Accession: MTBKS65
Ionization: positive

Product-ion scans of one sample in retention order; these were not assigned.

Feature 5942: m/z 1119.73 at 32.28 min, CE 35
• 471.24 → 9
• 478.02 → 15
• 681.31 → 6
• 705.56 → 4
• 759.44 → 10
• 779.41 → 5
• 794.65 → 14
• 795.34 → 16
• 800.39 → 15
• 811.11 → 22
• 832.89 → 8
• 873.56 → 9
• 903.38 → 10
• 939.44 → 7
• 957.37 → 100
• 988.48 → 7
• 1047.90 → 17
• 1091.84 → 6

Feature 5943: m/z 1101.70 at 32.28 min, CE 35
• 339.32 → 7
• 485.26 → 15
• 486.27 → 10
• 504.28 → 5
• 607.16 → 8
• 647.24 → 25
• 665.30 → 100
• 891.48 → 5
• 892.38 → 5
• 970.51 → 4
• 1043.46 → 21
• 1083.56 → 33

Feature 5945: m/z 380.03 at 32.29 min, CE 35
• 311.95 → 100

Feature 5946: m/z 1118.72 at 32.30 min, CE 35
• 340.41 → 8
• 607.16 → 10
• 672.42 → 9
• 680.26 → 7
• 685.28 → 7
• 792.28 → 36
• 793.44 → 21
• 794.37 → 55
• 818.16 → 5
• 836.61 → 14
• 911.41 → 7
• 954.08 → 29
• 955.23 → 40
• 956.43 → 100
• 978.53 → 7
• 1016.53 → 12
• 1022.40 → 9
• 1100.51 → 16

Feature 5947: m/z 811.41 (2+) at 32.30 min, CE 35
• 665.85 → 7
• 666.59 → 13
• 680.11 → 61
• 681.02 → 13
• 722.70 → 15
• 727.78 → 6
• 736.33 → 59
• 737.04 → 100
• 787.80 → 11
• 788.54 → 19
• 793.15 → 10
• 801.74 → 6
• 1065.49 → 9
• 1066.51 → 7
• 1164.57 → 19
• 1165.60 → 18
• 1221.55 → 9
• 1222.51 → 7

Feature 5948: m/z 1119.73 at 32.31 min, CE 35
• 776.42 → 21
• 794.59 → 20
• 795.40 → 56
• 810.73 → 22
• 832.53 → 51
• 836.26 → 32
• 863.46 → 32
• 903.52 → 27
• 921.28 → 43
• 949.46 → 23
• 956.75 → 100
• 957.61 → 53
• 962.66 → 18
• 997.12 → 33
• 1008.63 → 16
• 1013.59 → 40
• 1058.18 → 36
• 1101.47 → 16

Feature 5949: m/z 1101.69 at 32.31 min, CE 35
• 339.19 → 8
• 485.32 → 18
• 486.32 → 7
• 504.25 → 5
• 607.27 → 8
• 647.30 → 31
• 665.28 → 100
• 891.39 → 7
• 892.42 → 6
• 970.37 → 6
• 988.39 → 4
• 1043.53 → 19
• 1083.56 → 29

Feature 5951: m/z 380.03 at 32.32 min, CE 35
• 311.93 → 100

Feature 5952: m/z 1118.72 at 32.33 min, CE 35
• 541.41 → 5
• 666.29 → 21
• 669.88 → 5
• 705.24 → 12
• 747.20 → 10
• 776.44 → 6
• 792.04 → 11
• 793.24 → 26
• 794.26 → 100
• 798.61 → 4
• 846.34 → 14
• 902.41 → 5
• 924.28 → 12
• 938.85 → 28
• 955.88 → 34
• 956.75 → 32
• 1046.23 → 39

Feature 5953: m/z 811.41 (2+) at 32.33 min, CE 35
• 665.81 → 6
• 666.42 → 7
• 680.09 → 45
• 680.94 → 9
• 722.72 → 10
• 727.83 → 4
• 736.63 → 100
• 737.44 → 22
• 787.85 → 7
• 788.46 → 11
• 793.51 → 7
• 801.78 → 5
• 1065.46 → 6
• 1066.48 → 5
• 1164.53 → 14
• 1165.54 → 12
• 1221.59 → 6
• 1222.54 → 5

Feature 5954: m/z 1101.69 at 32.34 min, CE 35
• 339.27 → 6
• 485.35 → 19
• 486.21 → 6
• 504.28 → 5
• 607.28 → 8
• 647.20 → 30
• 665.23 → 100
• 891.50 → 8
• 892.51 → 5
• 970.44 → 4
• 988.38 → 7
• 1043.37 → 22
• 1083.54 → 33

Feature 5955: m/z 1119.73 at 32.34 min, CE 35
• 325.03 → 27
• 333.24 → 9
• 638.56 → 29
• 649.16 → 6
• 672.23 → 7
• 706.25 → 9
• 781.56 → 5
• 793.25 → 25
• 794.75 → 22
• 811.33 → 19
• 838.71 → 13
• 863.64 → 8
• 907.90 → 8
• 909.51 → 5
• 957.18 → 100
• 1083.07 → 26
• 1091.79 → 12
• 1099.05 → 6

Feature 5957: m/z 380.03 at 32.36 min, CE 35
• 311.99 → 100

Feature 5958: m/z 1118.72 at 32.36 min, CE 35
• 358.70 → 8
• 673.50 → 22
• 739.54 → 20
• 759.44 → 24
• 761.36 → 10
• 794.32 → 38
• 809.25 → 10
• 819.41 → 16
• 827.07 → 13
• 901.21 → 8
• 941.25 → 7
• 955.36 → 10
• 956.67 → 100
• 998.77 → 25
• 1026.58 → 18
• 1060.03 → 11
• 1091.08 → 15
• 1100.58 → 8

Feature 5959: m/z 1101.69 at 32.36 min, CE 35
• 339.32 → 5
• 372.20 → 4
• 485.27 → 13
• 486.36 → 8
• 504.29 → 4
• 607.36 → 9
• 647.39 → 26
• 665.29 → 100
• 891.45 → 7
• 892.41 → 6
• 970.56 → 6
• 1043.51 → 18
• 1083.65 → 25

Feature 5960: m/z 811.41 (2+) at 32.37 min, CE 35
• 666.06 → 12
• 680.10 → 47
• 680.95 → 7
• 722.59 → 11
• 736.64 → 100
• 737.52 → 14
• 787.80 → 9
• 788.62 → 12
• 793.31 → 4
• 794.10 → 5
• 1065.52 → 5
• 1164.48 → 14
• 1165.54 → 10
• 1221.59 → 6
• 1222.58 → 5

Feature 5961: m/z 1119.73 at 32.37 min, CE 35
• 685.43 → 100
• 706.53 → 37
• 753.19 → 48
• 759.44 → 75
• 792.30 → 25
• 828.41 → 66
• 956.37 → 22
• 962.90 → 32
• 1006.47 → 25
• 1047.18 → 22
• 1055.60 → 84
• 1083.86 → 57
• 1092.08 → 40
• 1100.97 → 65

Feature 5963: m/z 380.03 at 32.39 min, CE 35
• 311.99 → 100

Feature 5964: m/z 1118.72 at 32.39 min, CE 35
• 485.42 → 47
• 623.17 → 15
• 648.15 → 49
• 681.35 → 20
• 775.17 → 7
• 794.47 → 99
• 795.58 → 13
• 920.77 → 28
• 955.56 → 47
• 956.51 → 100
• 971.97 → 15
• 1068.75 → 25
• 1082.20 → 13
• 1092.19 → 14
• 1100.51 → 17

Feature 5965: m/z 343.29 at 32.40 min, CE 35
• 240.29 → 100

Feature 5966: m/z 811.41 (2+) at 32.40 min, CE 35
• 666.13 → 12
• 679.77 → 17
• 680.49 → 39
• 722.76 → 14
• 728.03 → 6
• 736.65 → 100
• 737.44 → 26
• 788.24 → 19
• 789.12 → 7
• 793.25 → 7
• 793.99 → 5
• 1065.54 → 6
• 1066.61 → 4
• 1164.57 → 13
• 1165.61 → 14
• 1166.64 → 5
• 1221.59 → 5
• 1222.58 → 7

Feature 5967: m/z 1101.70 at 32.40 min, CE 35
• 485.24 → 19
• 486.16 → 9
• 607.28 → 12
• 647.27 → 28
• 665.26 → 100
• 891.40 → 8
• 892.42 → 6
• 970.39 → 5
• 1043.42 → 19
• 1083.51 → 30

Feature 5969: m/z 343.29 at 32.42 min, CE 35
• 240.26 → 100

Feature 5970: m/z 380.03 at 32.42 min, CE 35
• 311.92 → 100

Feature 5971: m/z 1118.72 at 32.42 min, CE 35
• 588.46 → 10
• 598.02 → 17
• 666.25 → 12
• 731.89 → 10
• 740.31 → 21
• 794.37 → 36
• 904.70 → 18
• 956.45 → 100
• 992.26 → 41
• 999.81 → 31
• 1038.13 → 15
• 1091.74 → 13
• 1100.50 → 26

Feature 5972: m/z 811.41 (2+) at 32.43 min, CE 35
• 666.53 → 9
• 680.13 → 54
• 681.03 → 13
• 722.69 → 13
• 736.69 → 100
• 737.52 → 15
• 788.19 → 18
• 788.90 → 4
• 793.23 → 7
• 793.92 → 5
• 1065.50 → 6
• 1066.48 → 5
• 1164.58 → 14
• 1165.62 → 14
• 1221.60 → 5
• 1222.62 → 6

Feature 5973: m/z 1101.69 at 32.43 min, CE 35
• 339.25 → 7
• 485.30 → 18
• 486.26 → 7
• 504.37 → 4
• 607.36 → 9
• 647.28 → 28
• 665.22 → 100
• 745.43 → 4
• 891.44 → 7
• 892.42 → 5
• 988.29 → 4
• 1043.48 → 18
• 1083.54 → 31

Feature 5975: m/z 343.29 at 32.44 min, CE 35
• 240.29 → 100

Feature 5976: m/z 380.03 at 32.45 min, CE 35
• 311.94 → 100

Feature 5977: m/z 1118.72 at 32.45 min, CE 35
• 362.24 → 48
• 501.16 → 49
• 664.39 → 100
• 775.49 → 21
• 794.32 → 58
• 866.09 → 40
• 902.65 → 59
• 956.11 → 48
• 989.46 → 60
• 1060.43 → 19
• 1082.93 → 42
• 1100.73 → 19

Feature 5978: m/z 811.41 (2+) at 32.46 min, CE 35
• 666.12 → 11
• 680.19 → 54
• 681.05 → 8
• 722.71 → 13
• 727.70 → 5
• 736.69 → 100
• 737.55 → 18
• 788.19 → 19
• 788.98 → 6
• 793.60 → 7
• 801.74 → 4
• 1065.53 → 5
• 1066.59 → 6
• 1164.51 → 14
• 1165.55 → 15
• 1221.67 → 6

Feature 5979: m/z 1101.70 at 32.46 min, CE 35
• 339.19 → 5
• 485.29 → 19
• 486.29 → 7
• 514.29 → 5
• 607.34 → 10
• 647.35 → 31
• 665.25 → 100
• 891.45 → 7
• 892.45 → 4
• 970.47 → 6
• 988.44 → 4
• 1043.35 → 19
• 1083.66 → 29

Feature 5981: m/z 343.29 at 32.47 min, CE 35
• 240.23 → 100

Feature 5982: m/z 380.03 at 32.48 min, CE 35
• 311.93 → 100

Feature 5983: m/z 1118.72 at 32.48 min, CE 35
• 633.34 → 5
• 649.26 → 23
• 680.74 → 23
• 794.07 → 100
• 842.49 → 21
• 872.02 → 8
• 920.39 → 51
• 940.66 → 15
• 956.34 → 79
• 1055.35 → 59
• 1100.30 → 9
• 1104.25 → 91
• 1104.96 → 19

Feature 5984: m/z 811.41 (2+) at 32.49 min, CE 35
• 666.11 → 10
• 680.21 → 54
• 681.02 → 9
• 722.39 → 6
• 723.07 → 12
• 736.67 → 100
• 737.48 → 29
• 788.19 → 22
• 788.99 → 6
• 793.63 → 10
• 801.78 → 4
• 1065.45 → 6
• 1066.52 → 6
• 1164.53 → 13
• 1165.55 → 17
• 1166.54 → 5
• 1221.53 → 5
• 1222.54 → 7

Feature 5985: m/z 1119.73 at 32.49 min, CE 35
• 505.38 → 13
• 602.34 → 49
• 616.83 → 13
• 654.53 → 27
• 878.66 → 15
• 920.85 → 70
• 956.39 → 21
• 957.25 → 100
• 1000.95 → 30
• 1021.83 → 6
• 1029.21 → 13
• 1055.47 → 49
• 1082.72 → 21
• 1088.28 → 39
• 1101.27 → 18

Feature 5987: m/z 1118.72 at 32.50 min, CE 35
• 682.36 → 9
• 741.55 → 19
• 794.50 → 13
• 898.39 → 30
• 955.45 → 41
• 956.36 → 100
• 1100.18 → 84
• 1118.37 → 13

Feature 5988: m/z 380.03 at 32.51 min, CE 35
• 311.90 → 100

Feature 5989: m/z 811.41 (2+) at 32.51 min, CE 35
• 665.86 → 9
• 666.50 → 12
• 680.09 → 72
• 680.99 → 11
• 722.68 → 16
• 736.34 → 75
• 737.00 → 100
• 787.88 → 10
• 788.56 → 23
• 793.15 → 10
• 793.95 → 8
• 801.80 → 8
• 1065.45 → 10
• 1066.50 → 7
• 1164.53 → 20
• 1165.52 → 16
• 1221.47 → 6
• 1222.48 → 10

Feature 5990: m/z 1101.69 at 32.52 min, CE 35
• 339.11 → 6
• 485.30 → 17
• 486.27 → 9
• 607.32 → 9
• 647.27 → 26
• 665.24 → 100
• 745.48 → 5
• 834.03 → 4
• 891.53 → 6
• 892.47 → 7
• 970.45 → 5
• 1043.31 → 18
• 1083.62 → 26

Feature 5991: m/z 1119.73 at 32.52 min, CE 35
• 796.40 → 66
• 929.54 → 29
• 957.32 → 100

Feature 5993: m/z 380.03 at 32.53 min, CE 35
• 311.97 → 100

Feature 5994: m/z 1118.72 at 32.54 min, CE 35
• 408.05 → 24
• 483.33 → 42
• 531.11 → 38
• 575.77 → 21
• 654.34 → 26
• 682.22 → 23
• 837.26 → 100
• 858.31 → 34
• 956.46 → 24
• 1028.71 → 20
• 1069.25 → 21

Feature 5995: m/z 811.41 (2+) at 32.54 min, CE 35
• 666.11 → 13
• 680.12 → 47
• 680.94 → 11
• 722.34 → 6
• 723.10 → 10
• 736.62 → 100
• 737.43 → 20
• 788.15 → 20
• 788.94 → 7
• 792.99 → 5
• 793.65 → 8
• 801.90 → 5
• 1065.48 → 8
• 1164.56 → 12
• 1165.51 → 13
• 1166.55 → 5
• 1221.57 → 6
• 1222.57 → 7

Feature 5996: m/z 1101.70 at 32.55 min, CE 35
• 339.24 → 5
• 485.32 → 17
• 486.31 → 6
• 504.33 → 6
• 607.36 → 10
• 647.35 → 27
• 665.27 → 100
• 891.43 → 6
• 892.38 → 6
• 1043.51 → 18
• 1083.55 → 25

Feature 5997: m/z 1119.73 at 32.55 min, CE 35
• 485.38 → 100
• 602.54 → 28
• 722.44 → 50
• 844.97 → 41
• 1061.77 → 35
• 1069.81 → 47
• 1083.29 → 32
• 1091.59 → 46
• 1092.91 → 59
• 1101.22 → 18
• 1101.91 → 21

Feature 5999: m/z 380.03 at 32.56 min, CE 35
• 311.94 → 100

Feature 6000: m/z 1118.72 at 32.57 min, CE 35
• 484.06 → 20
• 486.38 → 60
• 512.39 → 22
• 588.49 → 13
• 663.38 → 47
• 794.48 → 100
• 817.04 → 25
• 819.70 → 17
• 910.82 → 17
• 1081.97 → 72
• 1100.83 → 64

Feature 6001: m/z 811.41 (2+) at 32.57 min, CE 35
• 666.15 → 17
• 679.83 → 27
• 680.59 → 51
• 722.71 → 15
• 727.64 → 5
• 736.33 → 54
• 736.99 → 100
• 737.92 → 6
• 788.26 → 24
• 789.30 → 7
• 793.26 → 7
• 793.96 → 7
• 1065.48 → 9
• 1066.53 → 7
• 1164.55 → 15
• 1165.58 → 17
• 1221.65 → 5
• 1222.60 → 7

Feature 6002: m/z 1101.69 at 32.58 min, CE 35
• 485.29 → 16
• 486.19 → 7
• 504.23 → 4
• 607.34 → 8
• 647.31 → 27
• 665.24 → 100
• 891.50 → 7
• 892.40 → 5
• 970.40 → 7
• 1043.48 → 17
• 1083.68 → 26

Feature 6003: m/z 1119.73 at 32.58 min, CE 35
• 327.57 → 83
• 722.47 → 86
• 1021.72 → 100
• 1053.39 → 22
• 1055.24 → 15
• 1075.49 → 92
• 1076.71 → 28
• 1091.92 → 28

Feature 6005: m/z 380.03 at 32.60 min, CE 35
• 311.94 → 100

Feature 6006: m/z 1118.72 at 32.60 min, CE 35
• 486.73 → 79
• 498.57 → 49
• 565.51 → 65
• 624.41 → 42
• 667.17 → 65
• 681.54 → 18
• 920.72 → 31
• 955.94 → 60
• 956.57 → 17
• 1044.40 → 88
• 1047.36 → 100
• 1060.68 → 77
• 1082.53 → 18
• 1091.96 → 53

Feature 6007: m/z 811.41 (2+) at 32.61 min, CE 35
• 665.95 → 10
• 666.59 → 7
• 679.81 → 22
• 680.51 → 32
• 722.35 → 5
• 723.06 → 9
• 736.64 → 100
• 737.45 → 19
• 788.17 → 18
• 788.93 → 6
• 793.62 → 9
• 801.65 → 6
• 1065.41 → 5
• 1066.48 → 5
• 1164.55 → 12
• 1165.56 → 13
• 1221.53 → 6
• 1222.54 → 5

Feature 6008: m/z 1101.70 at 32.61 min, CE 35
• 485.25 → 22
• 486.29 → 7
• 607.29 → 10
• 632.27 → 4
• 647.34 → 27
• 665.28 → 100
• 891.27 → 4
• 892.42 → 6
• 970.41 → 5
• 988.46 → 5
• 1043.49 → 17
• 1083.57 → 25

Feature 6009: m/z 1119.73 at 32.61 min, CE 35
• 311.20 → 43
• 516.38 → 43
• 789.44 → 57
• 794.58 → 21
• 818.84 → 32
• 837.42 → 50
• 890.98 → 17
• 901.12 → 15
• 909.39 → 35
• 912.00 → 78
• 921.29 → 19
• 1006.63 → 37
• 1015.56 → 100
• 1091.61 → 20
• 1099.58 → 16

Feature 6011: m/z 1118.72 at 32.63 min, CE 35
• 472.27 → 17
• 485.46 → 39
• 487.95 → 16
• 682.01 → 28
• 794.59 → 100
• 891.40 → 28
• 956.33 → 26
• 960.79 → 42
• 989.16 → 32
• 1060.22 → 56
• 1074.74 → 12

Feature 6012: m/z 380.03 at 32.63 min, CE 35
• 311.91 → 100

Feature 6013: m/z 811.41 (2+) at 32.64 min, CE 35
• 665.98 → 7
• 666.62 → 8
• 680.16 → 54
• 680.97 → 13
• 723.00 → 21
• 727.96 → 7
• 736.73 → 100
• 737.42 → 30
• 788.24 → 15
• 789.06 → 9
• 793.86 → 11
• 1065.51 → 6
• 1066.53 → 8
• 1164.54 → 12
• 1165.63 → 17
• 1166.72 → 5
• 1222.63 → 7

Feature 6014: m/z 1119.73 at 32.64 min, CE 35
• 668.49 → 100
• 682.65 → 20
• 709.30 → 33
• 793.65 → 28
• 1083.82 → 30
• 1101.41 → 40

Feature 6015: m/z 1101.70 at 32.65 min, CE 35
• 339.27 → 5
• 485.30 → 16
• 486.15 → 9
• 607.30 → 9
• 647.20 → 26
• 665.21 → 100
• 891.38 → 7
• 892.43 → 8
• 970.44 → 5
• 1043.45 → 15
• 1083.62 → 30

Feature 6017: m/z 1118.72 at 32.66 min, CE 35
• 355.39 → 24
• 522.46 → 63
• 668.52 → 16
• 672.15 → 13
• 682.51 → 19
• 794.37 → 14
• 851.33 → 43
• 858.54 → 31
• 938.59 → 52
• 1035.56 → 41
• 1091.42 → 100

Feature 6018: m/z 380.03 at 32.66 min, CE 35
• 311.95 → 100

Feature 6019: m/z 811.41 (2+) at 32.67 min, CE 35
• 666.18 → 15
• 666.98 → 5
• 680.16 → 52
• 680.93 → 11
• 722.66 → 15
• 727.89 → 6
• 736.35 → 43
• 737.12 → 100
• 787.83 → 6
• 788.53 → 24
• 793.13 → 6
• 794.04 → 8
• 1065.54 → 9
• 1066.56 → 6
• 1164.59 → 17
• 1165.55 → 15
• 1221.68 → 8
• 1222.60 → 6

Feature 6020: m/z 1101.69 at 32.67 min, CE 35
• 485.33 → 20
• 486.35 → 10
• 607.36 → 8
• 647.36 → 29
• 665.32 → 100
• 891.38 → 6
• 892.43 → 6
• 970.48 → 6
• 1043.52 → 17
• 1083.64 → 27

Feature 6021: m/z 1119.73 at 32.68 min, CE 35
• 479.50 → 46
• 490.98 → 67
• 649.31 → 26
• 655.48 → 48
• 963.54 → 22
• 988.30 → 23
• 1013.27 → 100
• 1083.54 → 30
• 1119.42 → 26

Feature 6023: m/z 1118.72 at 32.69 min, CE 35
• 664.21 → 34
• 794.25 → 42
• 859.38 → 19
• 956.37 → 80
• 962.46 → 88
• 1034.84 → 89
• 1100.79 → 100

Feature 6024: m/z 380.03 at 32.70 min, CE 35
• 311.37 → 10
• 311.99 → 100

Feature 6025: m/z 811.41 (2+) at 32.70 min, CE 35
• 666.16 → 16
• 680.31 → 71
• 722.76 → 14
• 728.22 → 6
• 736.36 → 34
• 737.08 → 100
• 788.31 → 21
• 789.13 → 8
• 793.29 → 6
• 793.99 → 6
• 802.18 → 6
• 1065.50 → 8
• 1066.51 → 5
• 1164.58 → 16
• 1165.57 → 21
• 1166.60 → 5
• 1221.52 → 4
• 1222.56 → 8

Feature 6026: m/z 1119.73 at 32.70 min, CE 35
• 485.42 → 38
• 524.81 → 76
• 641.32 → 61
• 649.50 → 22
• 667.15 → 40
• 779.59 → 100
• 863.40 → 29
• 910.04 → 34
• 957.83 → 32
• 975.49 → 25
• 980.17 → 8
• 1101.55 → 18
• 1102.38 → 22

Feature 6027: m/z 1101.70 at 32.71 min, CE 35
• 339.23 → 6
• 485.26 → 17
• 486.21 → 6
• 607.23 → 7
• 647.29 → 27
• 665.32 → 100
• 891.51 → 6
• 892.51 → 5
• 1043.44 → 20
• 1083.61 → 27

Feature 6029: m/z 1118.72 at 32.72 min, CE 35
• 588.15 → 40
• 624.30 → 26
• 682.00 → 75
• 682.93 → 29
• 728.88 → 90
• 744.05 → 89
• 776.57 → 100
• 956.51 → 44
• 1001.98 → 47
• 1100.00 → 44
• 1100.86 → 37

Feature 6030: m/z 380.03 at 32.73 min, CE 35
• 311.96 → 100
